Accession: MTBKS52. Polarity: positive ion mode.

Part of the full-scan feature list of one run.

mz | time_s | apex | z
702.869 | 1016 | 2.8e1 | -
523.496 | 1016 | 2.5e1 | -
521.489 | 1016 | 2.4e1 | -
143.068 | 1016 | 2.3e1 | -
653.665 | 1016 | 2.2e1 | -
605.890 | 1016 | 2.2e1 | -
632.608 | 1017 | 7.0e1 | -
265.967 | 1017 | 6.4e1 | -
605.904 | 1017 | 2.1e1 | -
608.612 | 1017 | 8.9e1 | -
430.914 | 1017 | 8.0e1 | -
578.567 | 1017 | 7.4e1 | -
658.624 | 1017 | 4.2e1 | 1
614.568 | 1017 | 3.9e1 | -
589.554 | 1017 | 2.9e1 | -
648.636 | 1018 | 7.4e1 | -
650.657 | 1018 | 5.3e1 | -
583.611 | 1018 | 4.1e1 | -
770.845 | 1018 | 3.2e1 | -
569.581 | 1018 | 2.6e1 | -
487.361 | 1018 | 2.4e1 | -
447.894 | 1018 | 2.1e1 | -
587.530 | 1018 | 1.7e1 | -
359.232 | 1018 | 1.7e1 | -
362.926 | 1018 | 5.1e1 | -
469.921 | 1018 | 3.1e1 | -
575.415 | 1018 | 2.1e1 | -
580.570 | 1019 | 8.6e1 | -
562.537 | 1019 | 5.6e1 | -
644.615 | 1019 | 4.7e1 | -
498.896 | 1019 | 4.7e1 | -
510.503 | 1019 | 4.4e1 | -
638.655 | 1019 | 4.3e1 | -
544.479 | 1019 | 2.7e1 | -
639.648 | 1019 | 2.0e1 | -
186.150 | 1019 | 1.6e1 | -
672.637 | 1019 | 4.8e1 | -
566.880 | 1019 | 4.3e1 | -
577.553 | 1019 | 3.5e1 | -
617.585 | 1019 | 3.2e1 | -
692.686 | 1019 | 2.9e1 | -
663.453 | 1019 | 2.9e1 | -
670.613 | 1019 | 2.5e1 | -
466.431 | 1019 | 1.9e1 | -
680.720 | 1019 | 1.7e1 | -
588.540 | 1020 | 4.5e1 | -
506.469 | 1020 | 2.9e1 | -
443.338 | 1020 | 2.9e1 | -
726.683 | 1020 | 1.8e1 | -
637.623 | 1020 | 3.0e1 | -
704.705 | 1020 | 2.8e1 | -
716.702 | 1020 | 2.3e1 | -
588.550 | 1021 | 4.6e1 | -
628.574 | 1021 | 3.5e1 | -
284.179 | 1021 | 2.5e1 | -
686.443 | 1021 | 3.4e1 | -
193.158 | 1021 | 2.9e1 | -
697.653 | 1022 | 8.1e1 | -
586.528 | 1022 | 4.1e1 | -
956.610 | 1022 | 3.3e1 | -
175.145 | 1022 | 3.1e1 | -
575.399 | 1022 | 3.0e1 | -
374.296 | 1022 | 2.9e1 | -
654.593 | 1022 | 2.3e1 | -
1163.510 | 1022 | 2.1e1 | -
894.496 | 1023 | 5.1e1 | -
1095.544 | 1023 | 2.8e1 | 1
507.462 | 1023 | 2.4e1 | -
391.291 | 1023 | 2.4e1 | -
689.682 | 1023 | 1.8e1 | -
413.271 | 1023 | 9.0e1 | -
615.548 | 1023 | 3.7e1 | -
520.478 | 1023 | 3.7e1 | -
542.557 | 1023 | 3.6e1 | -
572.516 | 1023 | 3.2e1 | -
639.660 | 1023 | 2.1e1 | -
742.731 | 1023 | 2.0e1 | -
326.881 | 1023 | 1.9e1 | -
877.839 | 1023 | 1.7e1 | -
538.528 | 1024 | 9.0e1 | -
630.585 | 1024 | 7.0e1 | -
619.592 | 1024 | 5.1e1 | -
523.502 | 1024 | 4.2e1 | -
569.572 | 1024 | 4.2e1 | -
935.508 | 1024 | 3.5e1 | -
556.581 | 1024 | 3.3e1 | -
684.639 | 1024 | 3.3e1 | -
576.545 | 1024 | 8.8e1 | -
893.483 | 1024 | 8.5e1 | -
853.451 | 1024 | 7.6e1 | 1
662.656 | 1024 | 7.2e1 | -
616.573 | 1024 | 6.3e1 | 1
654.626 | 1024 | 5.0e1 | -
623.620 | 1024 | 4.9e1 | -
496.479 | 1024 | 4.2e1 | -
443.336 | 1024 | 3.2e1 | -
607.596 | 1025 | 7.0e1 | -
115.086 | 1025 | 6.8e1 | -
664.667 | 1025 | 6.3e1 | -
548.516 | 1025 | 6.1e1 | -
574.527 | 1025 | 5.8e1 | -
546.498 | 1025 | 4.7e1 | -
656.601 | 1025 | 4.4e1 | -
587.534 | 1025 | 2.6e1 | -
513.516 | 1025 | 2.1e1 | -
693.706 | 1025 | 2.0e1 | -
634.869 | 1025 | 5.2e1 | -
146.979 | 1025 | 4.5e1 | -
647.619 | 1025 | 4.4e1 | -
663.648 | 1025 | 3.9e1 | -
668.632 | 1025 | 3.8e1 | -
702.674 | 1025 | 3.0e1 | -
615.555 | 1025 | 2.9e1 | -
712.666 | 1025 | 2.3e1 | -
186.148 | 1025 | 1.9e1 | -
495.467 | 1025 | 1.9e1 | -
567.567 | 1026 | 5.7e1 | -
566.884 | 1026 | 4.8e1 | -
561.521 | 1026 | 3.6e1 | -
669.613 | 1026 | 1.6e1 | -
705.701 | 1026 | 1.6e1 | -
562.529 | 1026 | 8.7e1 | 1
498.901 | 1026 | 5.1e1 | -
600.547 | 1026 | 5.0e1 | -
512.513 | 1026 | 4.9e1 | -
589.552 | 1026 | 4.4e1 | -
572.508 | 1026 | 4.1e1 | -
616.580 | 1027 | 7.5e1 | -
581.575 | 1027 | 6.8e1 | -
688.660 | 1027 | 5.3e1 | -
597.608 | 1027 | 4.9e1 | -
551.530 | 1027 | 4.9e1 | -
631.583 | 1027 | 4.6e1 | -
595.602 | 1027 | 4.4e1 | -
518.469 | 1027 | 2.7e1 | -
468.453 | 1027 | 2.4e1 | -
516.445 | 1027 | 2.0e1 | -
490.434 | 1027 | 1.6e1 | -
602.565 | 1027 | 7.2e1 | -
593.578 | 1027 | 6.6e1 | -
522.500 | 1027 | 6.3e1 | -
633.618 | 1027 | 4.5e1 | -
531.382 | 1027 | 4.1e1 | -
494.460 | 1027 | 3.5e1 | -
651.643 | 1027 | 3.2e1 | -
671.624 | 1027 | 2.4e1 | -
703.692 | 1027 | 2.0e1 | -
935.533 | 1027 | 1.8e1 | -
568.576 | 1028 | 8.4e1 | -
574.534 | 1028 | 7.3e1 | -
676.665 | 1028 | 6.5e1 | -
537.507 | 1028 | 5.3e1 | -
628.571 | 1028 | 5.3e1 | -
146.982 | 1028 | 4.9e1 | -
591.561 | 1028 | 4.9e1 | -
603.547 | 1028 | 4.6e1 | -
532.482 | 1028 | 4.4e1 | -
498.498 | 1028 | 4.2e1 | -
506.462 | 1028 | 3.6e1 | -
504.448 | 1028 | 2.7e1 | -
694.713 | 1028 | 2.4e1 | -
809.858 | 1028 | 2.1e1 | -
505.432 | 1028 | 2.0e1 | -
497.478 | 1028 | 1.8e1 | -
636.638 | 1028 | 9.0e1 | -
575.526 | 1028 | 4.0e1 | -
718.718 | 1028 | 3.4e1 | -
675.660 | 1028 | 2.8e1 | -
528.549 | 1028 | 2.6e1 | -
326.874 | 1028 | 2.4e1 | -
573.527 | 1028 | 1.8e1 | -
552.551 | 1029 | 8.9e1 | -
526.518 | 1029 | 7.1e1 | -
644.606 | 1029 | 6.7e1 | -
510.492 | 1029 | 4.8e1 | -
670.616 | 1029 | 4.2e1 | -
551.522 | 1029 | 4.1e1 | -
704.710 | 1029 | 3.8e1 | -
492.443 | 1029 | 2.8e1 | -
559.501 | 1029 | 2.5e1 | -
630.592 | 1029 | 7.7e1 | -
569.567 | 1029 | 5.4e1 | -
598.534 | 1029 | 3.3e1 | -
714.675 | 1029 | 2.9e1 | -
509.480 | 1029 | 2.7e1 | -
554.563 | 1030 | 8.3e1 | 1
605.565 | 1030 | 6.3e1 | -
565.541 | 1030 | 5.1e1 | -
611.618 | 1030 | 4.8e1 | -
624.628 | 1030 | 6.6e1 | -
406.334 | 1030 | 6.4e1 | -
496.476 | 1030 | 5.4e1 | -
532.476 | 1030 | 5.1e1 | -
649.647 | 1030 | 4.9e1 | -
443.331 | 1030 | 3.8e1 | -
645.596 | 1030 | 3.7e1 | -
639.645 | 1030 | 3.5e1 | -
523.502 | 1030 | 3.0e1 | -
615.555 | 1030 | 2.9e1 | -
696.652 | 1030 | 2.6e1 | -
530.837 | 1030 | 2.3e1 | -
513.526 | 1030 | 2.1e1 | -
553.546 | 1031 | 5.2e1 | -
583.595 | 1031 | 4.3e1 | -
521.493 | 1031 | 2.7e1 | -
571.472 | 1031 | 2.2e1 | -
143.065 | 1031 | 2.0e1 | -
1042.798 | 1031 | 1.8e1 | -
894.475 | 1031 | 1.8e1 | -
536.513 | 1031 | 8.1e1 | -
362.928 | 1031 | 7.9e1 | -
510.501 | 1031 | 6.7e1 | -
506.476 | 1031 | 4.4e1 | -
539.531 | 1031 | 4.3e1 | -
601.542 | 1031 | 3.7e1 | -
657.606 | 1031 | 2.5e1 | -
576.539 | 1032 | 8.7e1 | 1
588.542 | 1032 | 7.3e1 | -
486.259 | 1032 | 2.9e1 | -
730.711 | 1032 | 2.6e1 | -
934.524 | 1032 | 2.3e1 | -
464.416 | 1032 | 1.7e1 | -
634.880 | 1033 | 5.3e1 | -
586.538 | 1033 | 4.1e1 | -
575.536 | 1033 | 3.3e1 | -
103.957 | 1033 | 2.8e1 | -
570.469 | 1033 | 2.7e1 | -
338.345 | 1033 | 8.5e1 | -
660.639 | 1033 | 6.7e1 | -
567.571 | 1033 | 5.7e1 | -
623.612 | 1033 | 5.7e1 | -
487.359 | 1033 | 5.4e1 | -
560.514 | 1033 | 5.4e1 | -
533.478 | 1033 | 3.1e1 | -
587.522 | 1033 | 2.2e1 | -
526.531 | 1034 | 5.6e1 | 1
647.624 | 1034 | 4.2e1 | -
665.666 | 1034 | 3.5e1 | -
974.796 | 1034 | 2.4e1 | -
491.418 | 1034 | 2.2e1 | -
938.783 | 1034 | 1.7e1 | -
447.897 | 1034 | 1.6e1 | -
619.592 | 1034 | 6.4e1 | -
678.685 | 1034 | 4.2e1 | -
651.653 | 1034 | 4.0e1 | -
706.708 | 1034 | 3.3e1 | -
721.503 | 1034 | 2.1e1 | -
701.415 | 1035 | 7.8e1 | -
674.660 | 1035 | 5.7e1 | -
690.680 | 1035 | 5.0e1 | -
634.870 | 1035 | 4.8e1 | -
692.719 | 1035 | 3.9e1 | -
698.652 | 1035 | 3.5e1 | -
751.514 | 1035 | 6.6e1 | -
399.318 | 1035 | 5.5e1 | -
637.633 | 1035 | 5.2e1 | -
680.468 | 1035 | 4.7e1 | -
753.426 | 1035 | 4.4e1 | -
575.546 | 1035 | 3.3e1 | -
625.644 | 1035 | 3.0e1 | -
736.532 | 1035 | 2.7e1 | -
313.230 | 1035 | 2.2e1 | -
749.520 | 1035 | 1.8e1 | -
562.531 | 1036 | 8.8e1 | -
742.483 | 1036 | 7.9e1 | 1
600.539 | 1036 | 4.8e1 | -
575.413 | 1036 | 4.5e1 | -
626.562 | 1036 | 3.6e1 | -
129.989 | 1036 | 3.0e1 | -
747.518 | 1036 | 2.7e1 | -
742.499 | 1036 | 8.5e1 | 1
701.406 | 1036 | 8.0e1 | 1
658.624 | 1036 | 7.2e1 | -
522.502 | 1036 | 6.3e1 | -
770.847 | 1036 | 5.3e1 | -
686.658 | 1036 | 4.5e1 | -
1084.791 | 1036 | 3.9e1 | -
663.662 | 1036 | 3.2e1 | -
473.223 | 1036 | 2.3e1 | -
597.608 | 1037 | 5.7e1 | -
586.530 | 1037 | 4.2e1 | -
670.626 | 1037 | 3.6e1 | -
486.257 | 1037 | 3.6e1 | -
570.458 | 1037 | 2.7e1 | -
715.697 | 1037 | 2.6e1 | -
802.779 | 1037 | 2.6e1 | -
708.727 | 1037 | 2.0e1 | -
938.756 | 1037 | 1.9e1 | -
186.151 | 1037 | 1.6e1 | -
646.624 | 1037 | 8.5e1 | -
574.529 | 1037 | 6.5e1 | -
676.669 | 1037 | 5.9e1 | -
338.341 | 1037 | 5.3e1 | -
656.607 | 1037 | 5.2e1 | -
520.488 | 1037 | 5.0e1 | -
583.603 | 1037 | 4.1e1 | -
704.702 | 1037 | 3.9e1 | -
556.578 | 1037 | 3.5e1 | -
752.532 | 1037 | 3.0e1 | -
540.547 | 1038 | 6.6e1 | -
688.662 | 1038 | 5.2e1 | -
603.561 | 1038 | 4.6e1 | -
617.585 | 1038 | 4.5e1 | -
631.597 | 1038 | 4.2e1 | -
838.823 | 1038 | 3.7e1 | -
701.659 | 1038 | 2.0e1 | -
519.468 | 1038 | 1.6e1 | -
636.642 | 1038 | 8.5e1 | -
550.524 | 1038 | 8.0e1 | -
635.632 | 1038 | 6.2e1 | -
595.598 | 1038 | 5.9e1 | -
960.577 | 1038 | 4.5e1 | -
689.673 | 1038 | 3.8e1 | -
406.330 | 1038 | 3.8e1 | -
734.781 | 1038 | 3.4e1 | -
657.596 | 1038 | 3.2e1 | -
974.816 | 1038 | 2.3e1 | -
136.018 | 1038 | 1.7e1 | -
422.337 | 1039 | 5.9e1 | -
633.609 | 1039 | 5.0e1 | -
645.607 | 1039 | 4.0e1 | -
533.470 | 1039 | 2.7e1 | -
480.460 | 1039 | 2.4e1 | -
703.691 | 1039 | 2.1e1 | -
507.467 | 1039 | 1.9e1 | -
717.694 | 1039 | 1.7e1 | -
602.567 | 1039 | 7.5e1 | -
570.588 | 1039 | 3.4e1 | -
605.899 | 1039 | 2.7e1 | -
378.324 | 1039 | 1.7e1 | -
510.496 | 1040 | 5.7e1 | 1
563.529 | 1040 | 4.3e1 | -
665.670 | 1040 | 3.5e1 | -
677.682 | 1040 | 3.3e1 | -
640.563 | 1040 | 2.3e1 | -
673.630 | 1040 | 2.3e1 | -
339.343 | 1040 | 1.9e1 | -
495.211 | 1040 | 1.7e1 | -
617.575 | 1040 | 3.9e1 | -
741.867 | 1040 | 2.7e1 | -
809.840 | 1040 | 2.6e1 | -
702.860 | 1041 | 6.3e1 | -
560.512 | 1041 | 5.6e1 | -
496.481 | 1041 | 4.9e1 | -
443.331 | 1041 | 4.8e1 | -
666.680 | 1041 | 4.7e1 | -
537.515 | 1041 | 3.9e1 | -
575.402 | 1041 | 3.7e1 | -
528.543 | 1041 | 3.5e1 | -
640.645 | 1041 | 3.4e1 | -
526.420 | 1041 | 2.2e1 | -
673.888 | 1041 | 2.2e1 | -
341.264 | 1041 | 2.0e1 | -
362.925 | 1041 | 7.5e1 | -
838.836 | 1041 | 3.9e1 | -
498.490 | 1041 | 3.5e1 | -
716.695 | 1041 | 3.4e1 | -
143.068 | 1041 | 2.0e1 | -
724.653 | 1041 | 1.8e1 | -
650.648 | 1042 | 8.2e1 | -
532.485 | 1042 | 4.7e1 | -
514.527 | 1042 | 2.8e1 | -
612.530 | 1042 | 2.8e1 | -
619.431 | 1042 | 1.9e1 | -
945.803 | 1042 | 1.9e1 | -
602.553 | 1042 | 6.4e1 | -
565.558 | 1042 | 5.1e1 | -
508.476 | 1042 | 4.6e1 | -
525.519 | 1042 | 3.9e1 | -
704.696 | 1042 | 3.7e1 | -
568.577 | 1043 | 8.7e1 | -
588.539 | 1043 | 7.4e1 | -
658.616 | 1043 | 5.7e1 | -
619.587 | 1043 | 5.4e1 | -
549.520 | 1043 | 4.3e1 | -
625.638 | 1043 | 4.1e1 | -
338.335 | 1043 | 4.1e1 | -
401.929 | 1043 | 3.0e1 | -
480.451 | 1043 | 2.6e1 | -
974.799 | 1043 | 2.3e1 | -
447.896 | 1043 | 1.8e1 | -
557.475 | 1043 | 1.8e1 | -
686.192 | 1043 | 1.6e1 | -
630.592 | 1043 | 7.2e1 | -
634.875 | 1043 | 4.8e1 | -
518.461 | 1043 | 3.0e1 | -
707.717 | 1043 | 1.7e1 | -
701.684 | 1043 | 1.7e1 | -
572.510 | 1044 | 4.9e1 | -
637.645 | 1044 | 4.5e1 | -
682.642 | 1044 | 3.6e1 | -
129.986 | 1044 | 3.4e1 | -
509.476 | 1044 | 2.5e1 | -
960.548 | 1044 | 2.1e1 | -
635.631 | 1044 | 5.4e1 | -
870.784 | 1044 | 3.3e1 | -
598.630 | 1044 | 3.1e1 | -
673.875 | 1044 | 2.6e1 | -
103.956 | 1044 | 2.5e1 | -
527.541 | 1044 | 2.3e1 | -
